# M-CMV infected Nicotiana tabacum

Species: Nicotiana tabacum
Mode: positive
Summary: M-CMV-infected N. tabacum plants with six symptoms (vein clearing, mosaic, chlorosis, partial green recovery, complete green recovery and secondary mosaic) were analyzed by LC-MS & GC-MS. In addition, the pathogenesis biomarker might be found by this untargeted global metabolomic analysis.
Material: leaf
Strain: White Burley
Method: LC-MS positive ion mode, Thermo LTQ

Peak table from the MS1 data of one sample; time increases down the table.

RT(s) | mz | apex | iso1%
372 | 825.9 | 2.3e4 | -
372 | 855.9 | 1.6e4 | -
372 | 711.8 | 1.4e4 | -
372 | 936.8 | 1.4e4 | -
372 | 316.3 | 1.3e4 | -
373 | 803.8 | 5.1e4 | -
373 | 411.8 | 4.3e4 | -
373 | 854.4 | 4.3e4 | -
373 | 916.4 | 4.2e4 | -
373 | 820.7 | 2.2e4 | -
373 | 823.6 | 2.0e4 | -
373 | 390.2 | 1.7e4 | -
373 | 785.8 | 1.5e4 | 74
373 | 961.0 | 1.4e4 | -
373 | 998.1 | 1.4e4 | -
373 | 948.8 | 1.3e4 | -
373 | 879.0 | 3.5e4 | -
373 | 849.7 | 2.8e4 | -
373 | 918.4 | 1.5e4 | -
373 | 195.0 | 1.4e4 | -
374 | 797.8 | 6.4e4 | -
374 | 916.7 | 3.0e4 | -
374 | 599.6 | 1.5e4 | 60
374 | 814.5 | 1.4e4 | -
374 | 408.6 | 5.6e4 | -
374 | 915.8 | 3.1e4 | -
374 | 837.5 | 2.4e4 | -
374 | 668.4 | 1.9e4 | -
374 | 637.6 | 1.7e4 | -
374 | 955.9 | 1.6e4 | -
374 | 462.3 | 1.4e4 | -
374 | 431.6 | 1.3e4 | -
375 | 925.9 | 7.4e4 | -
375 | 701.6 | 6.9e4 | -
375 | 594.3 | 5.3e4 | 37
375 | 800.5 | 4.8e4 | -
375 | 845.5 | 4.3e4 | -
375 | 811.6 | 3.0e4 | -
375 | 850.8 | 2.7e4 | -
375 | 633.8 | 2.6e4 | -
